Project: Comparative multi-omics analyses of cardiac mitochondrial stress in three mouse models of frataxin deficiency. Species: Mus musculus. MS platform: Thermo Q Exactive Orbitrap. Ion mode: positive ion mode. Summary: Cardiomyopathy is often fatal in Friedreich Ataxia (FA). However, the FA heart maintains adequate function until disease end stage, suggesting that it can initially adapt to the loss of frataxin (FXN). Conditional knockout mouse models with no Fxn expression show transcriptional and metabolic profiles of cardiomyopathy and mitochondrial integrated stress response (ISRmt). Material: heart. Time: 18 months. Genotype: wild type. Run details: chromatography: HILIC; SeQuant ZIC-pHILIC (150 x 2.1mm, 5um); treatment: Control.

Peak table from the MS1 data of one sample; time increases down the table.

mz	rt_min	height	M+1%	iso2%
198.168	7.13	3.5e4	-	-
181.094	7.13	3.2e4	-	-
154.086	7.13	3.2e4	-	-
118.090	7.16	4.0e5	13	61
247.004	7.16	8.8e4	-	-
192.102	7.16	6.5e4	-	-
118.077	7.16	6.0e4	-	-
346.233	7.16	5.9e4	-	-
118.097	7.16	5.8e4	-	-
196.004	7.16	4.2e4	-	-
181.014	7.16	3.8e4	-	-
88.112	7.16	3.6e4	-	-
156.042	7.18	2.3e5	-	-
209.091	7.18	6.9e4	-	-
439.101	7.18	3.7e4	-	-
257.147	7.20	4.0e5	14	-
313.051	7.20	3.3e5	10	-
235.165	7.20	1.5e5	-	-
354.078	7.20	4.2e4	-	-
397.033	7.20	3.0e4	-	-
371.010	7.20	2.9e4	-	-
126.091	7.20	2.9e4	-	-
455.063	7.20	2.8e4	-	-
408.148	7.22	2.8e5	17	-
82.052	7.22	2.4e5	-	-
199.001	7.22	8.9e4	-	-
221.092	7.22	6.4e4	-	-
177.136	7.22	5.0e4	-	-
288.191	7.22	5.0e4	-	-
172.169	7.22	3.7e4	-	-
327.007	7.22	3.1e4	-	-
329.025	7.22	3.1e4	-	-
395.054	7.22	2.9e4	-	-
195.088	7.22	2.7e4	-	-
137.040	7.24	9.1e4	-	-
433.081	7.24	6.3e4	38	-
349.028	7.24	4.8e4	-	-
359.178	7.24	4.4e4	-	-
241.227	7.24	4.4e4	-	-
120.065	7.24	3.5e4	-	-
268.103	7.24	3.4e4	-	-
326.159	7.24	3.3e4	-	-
464.205	7.24	3.3e4	-	-
603.113	7.24	3.2e4	-	-
174.112	7.24	2.7e4	-	-
110.060	7.24	2.7e4	-	-
119.035	7.24	2.5e4	-	-
392.104	7.26	8.7e4	26	-
376.047	7.26	5.3e4	-	-
270.084	7.26	4.3e4	-	-
619.159	7.26	3.8e4	-	-
243.133	7.26	3.4e4	-	-
343.197	7.26	3.0e4	-	-
255.090	7.26	2.9e4	-	-
138.043	7.28	2.0e5	-	-
159.027	7.28	1.3e5	-	-
502.157	7.28	1.3e5	25	-
581.132	7.28	9.8e4	-	-
800.240	7.28	4.9e4	-	-
480.175	7.28	4.3e4	-	-
475.169	7.28	4.0e4	-	-
160.062	7.28	3.5e4	-	-
83.057	7.28	3.2e4	-	-
139.123	7.28	2.9e4	-	-
202.107	7.30	2.8e5	9	-
510.181	7.30	2.2e5	19	-
575.124	7.30	1.6e5	33	-
532.163	7.30	1.4e5	20	-
184.097	7.30	1.4e5	-	-
178.072	7.30	1.3e5	-	-
483.193	7.30	1.1e5	-	-
283.113	7.30	8.0e4	-	-
324.090	7.30	7.6e4	-	-
138.055	7.30	7.2e4	-	-
227.138	7.30	6.3e4	-	-
80.049	7.30	5.9e4	-	-
505.174	7.30	5.0e4	-	-
483.178	7.30	3.5e4	-	-
146.081	7.30	3.2e4	-	-
149.023	7.30	3.0e4	-	-
461.196	7.30	2.9e4	-	-
348.069	7.30	2.8e4	-	-
293.116	7.30	2.6e4	-	-
299.091	7.30	2.6e4	-	-
221.115	7.30	2.5e4	-	-
327.140	7.32	2.5e5	11	-
125.071	7.32	1.9e5	-	-
311.126	7.32	1.6e5	12	-
186.123	7.32	1.4e5	-	-
461.210	7.32	1.2e5	26	-
90.091	7.32	1.2e5	-	-
258.073	7.32	1.2e5	-	-
423.134	7.32	1.2e5	-	-
333.108	7.32	9.7e4	-	-
137.051	7.32	9.5e4	-	-
453.187	7.32	5.4e4	-	-
288.228	7.32	5.0e4	-	-
372.151	7.32	4.3e4	-	-
174.149	7.32	3.1e4	-	-
302.108	7.32	3.1e4	-	-
167.081	7.32	3.0e4	-	-
554.144	7.32	2.7e4	-	-
130.122	7.32	2.5e4	-	-
264.081	7.34	2.9e5	12	-
181.064	7.34	1.0e5	-	-
278.170	7.34	6.4e4	-	-
400.182	7.34	4.2e4	-	-
169.097	7.34	3.2e4	-	-
150.091	7.34	2.8e4	-	-
332.163	7.36	1.6e5	-	-
248.169	7.36	7.8e4	-	-
200.997	7.36	3.5e4	-	-
173.128	7.38	1.2e5	-	-
171.028	7.38	8.0e4	-	-
127.086	7.38	7.0e4	-	-
395.163	7.38	4.7e4	-	-
373.181	7.38	4.5e4	-	-
126.066	7.38	4.4e4	-	-
304.074	7.38	3.2e4	-	-
280.055	7.38	3.0e4	-	-
74.096	7.41	2.2e5	-	-
249.147	7.41	1.4e5	-	-
270.130	7.41	1.2e5	18	-
87.100	7.41	6.6e4	-	-
108.081	7.41	3.8e4	-	-
156.138	7.41	3.2e4	-	-
504.154	7.41	3.0e4	-	-
258.108	7.41	3.0e4	-	-
186.149	7.41	3.0e4	-	-
195.031	7.41	2.6e4	-	-
176.066	7.43	1.4e5	-	-
255.118	7.43	1.2e5	-	-
132.097	7.43	6.4e4	-	-
189.075	7.43	4.6e4	-	-
216.058	7.43	3.4e4	-	-
164.091	7.43	2.8e4	-	-
212.128	7.45	3.7e5	13	-
277.100	7.45	1.1e5	-	-
318.077	7.45	6.3e4	-	-
236.073	7.45	4.1e4	-	-
258.068	7.45	3.3e4	-	-
105.042	7.49	3.4e5	-	-
144.065	7.49	5.6e4	-	-
151.086	7.51	2.6e5	11	-
130.050	7.51	1.2e5	-	-
206.040	7.51	1.1e5	-	-
100.039	7.51	3.8e4	-	-
177.125	7.51	2.8e4	-	-
244.066	7.53	3.0e4	-	-
266.048	7.53	2.8e4	-	-
248.004	7.53	2.6e4	-	-
196.108	7.56	1.8e5	11	11
166.097	7.56	7.5e4	-	-
144.927	7.58	8.0e4	-	-
249.001	7.58	2.6e4	-	-
247.004	7.60	2.0e5	-	-
316.080	7.60	4.4e4	-	-
186.995	7.60	3.3e4	-	-
286.996	7.60	2.8e4	-	-
191.139	7.62	1.2e5	-	-
211.996	7.62	9.7e4	-	-
329.006	7.62	6.7e4	20	-
245.185	7.62	5.7e4	-	-
316.067	7.62	2.9e4	-	-
150.112	7.64	8.9e4	-	-
164.107	7.64	6.0e4	-	-
168.946	7.64	4.2e4	-	-
178.086	7.64	3.6e4	-	-
135.091	7.67	2.8e4	-	-
309.069	7.73	4.9e4	-	-
275.159	7.73	4.1e4	-	-
348.078	7.73	2.9e4	-	-
331.063	7.73	2.8e4	-	-
123.092	7.73	2.7e4	-	-
160.037	7.75	8.9e4	-	-
120.055	7.75	4.5e4	-	-
287.087	7.75	4.5e4	-	-
299.118	7.75	2.5e4	-	-
113.107	7.77	1.8e5	8	-
118.065	7.77	6.8e4	-	-
326.083	7.77	3.9e4	-	-
132.081	7.77	3.9e4	-	-
103.123	7.77	3.9e4	-	-
180.078	7.77	3.5e4	-	-
159.091	7.80	3.3e5	8	-
282.048	7.80	2.7e5	11	-
249.060	7.80	2.5e5	13	-
302.145	7.80	2.1e5	13	-
146.060	7.80	1.8e5	-	-
138.091	7.80	1.7e5	10	-
487.178	7.80	1.6e5	25	11
144.081	7.80	1.1e5	-	-
477.162	7.80	5.8e4	-	-
292.175	7.80	5.8e4	-	-
150.052	7.80	4.3e4	-	-
242.007	7.80	3.2e4	-	-
170.060	7.80	3.2e4	-	-
162.112	7.82	9.1e4	-	-
509.160	7.82	6.8e4	-	-
365.127	7.82	5.3e4	-	-
